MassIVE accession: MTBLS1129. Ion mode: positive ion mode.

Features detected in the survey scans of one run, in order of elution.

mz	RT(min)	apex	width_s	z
568.565	8.29	3.0e3	5	1
640.585	8.29	2.5e3	4	1
336.327	8.30	8.8e3	3	1
724.519	8.30	6.3e3	10	-
190.107	8.30	3.2e3	20	-
437.188	8.30	2.7e3	3	-
568.428	8.30	4.0e3	3	1
610.577	8.31	5.6e3	3	1
794.596	8.31	2.5e3	11	-
734.568	8.32	3.0e3	5	-
235.043	8.33	2.5e3	7	-
162.102	8.34	3.9e3	54	-
372.291	8.34	7.9e3	4	1
149.081	8.34	5.5e3	124	-
220.023	8.34	5.1e3	9	-
163.098	8.34	3.7e3	75	-
445.334	8.34	3.6e3	21	-
189.113	8.35	3.9e3	48	-
177.113	8.36	3.0e3	142	-
284.292	8.36	4.2e3	4	-
312.091	8.37	5.2e3	4	1
341.302	8.37	4.5e3	4	-
272.156	8.37	2.7e3	5	-
560.419	8.37	2.7e3	4	-
384.311	8.37	2.5e3	10	-
429.329	8.37	2.3e3	3	-
633.150	8.39	9.6e3	3	1
830.564	8.39	9.4e3	27	-
768.580	8.39	6.9e3	12	-
357.137	8.39	7.6e3	84	-
220.026	8.39	5.0e3	3	-
371.098	8.39	4.4e3	3	-
355.068	8.39	4.3e3	3	1
301.076	8.40	4.2e3	31	-
371.103	8.40	3.8e3	4	-
762.588	8.41	8.4e3	14	-
831.568	8.41	3.8e3	25	-
280.095	8.41	3.6e3	5	-
353.143	8.42	2.4e3	60	-
247.167	8.42	5.0e3	4	-
236.073	8.43	6.5e3	5	-
299.139	8.43	2.4e3	2	-
820.612	8.44	3.4e3	3	1
139.096	8.44	2.5e3	48	-
109.075	8.44	6.0e3	171	-
709.508	8.45	7.5e3	15	-
190.106	8.45	2.9e3	3	-
522.596	8.45	1.3e4	4	1
776.583	8.45	5.4e3	3	-
686.440	8.45	3.8e3	6	-
218.151	8.45	3.0e3	6	-
686.437	8.46	3.6e3	10	1
732.557	8.47	1.8e4	5	1
737.515	8.47	5.6e3	3	1
621.443	8.47	5.0e3	4	-
292.113	8.47	2.8e3	10	-
738.512	8.47	2.4e3	3	1
245.099	8.47	2.4e3	11	-
685.434	8.47	9.4e3	14	-
607.386	8.47	2.7e3	3	1
567.377	8.48	4.5e3	3	1
230.141	8.48	3.4e3	7	-
693.490	8.49	9.8e3	4	1
393.213	8.51	1.0e4	2	-
312.327	8.51	9.1e3	2	-
280.095	8.51	6.9e3	3	-
167.992	8.51	5.3e3	1	-
179.065	8.51	2.5e3	3	-
122.096	8.51	2.5e3	6	-
649.464	8.51	1.7e4	4	1
419.370	8.51	3.2e3	3	-
218.148	8.51	3.1e3	7	-
190.107	8.51	3.0e3	6	-
740.543	8.51	2.8e3	3	-
427.305	8.52	6.3e3	23	-
165.112	8.52	4.4e3	89	-
171.149	8.52	2.4e3	27	-
229.139	8.52	1.0e4	14	-
628.514	8.52	3.7e3	4	-
271.151	8.52	3.2e3	4	-
867.541	8.52	3.2e3	9	-
473.361	8.53	1.1e4	4	1
512.428	8.53	7.5e3	4	1
540.462	8.53	7.2e3	4	1
584.487	8.53	6.4e3	4	1
471.333	8.53	4.0e3	23	-
740.550	8.53	2.7e3	11	-
607.387	8.53	2.4e3	5	-
638.607	8.53	3.4e3	5	-
516.384	8.53	3.0e3	6	-
166.104	8.54	7.4e3	45	-
218.151	8.54	2.9e3	7	-
626.400	8.55	2.3e3	2	1
230.141	8.56	3.4e3	4	-
560.410	8.56	2.4e3	10	-
166.104	8.58	7.8e3	54	-
236.073	8.58	5.8e3	6	-
730.536	8.58	2.5e3	5	-
217.104	8.59	9.4e3	50	-
167.033	8.59	3.6e3	5	-
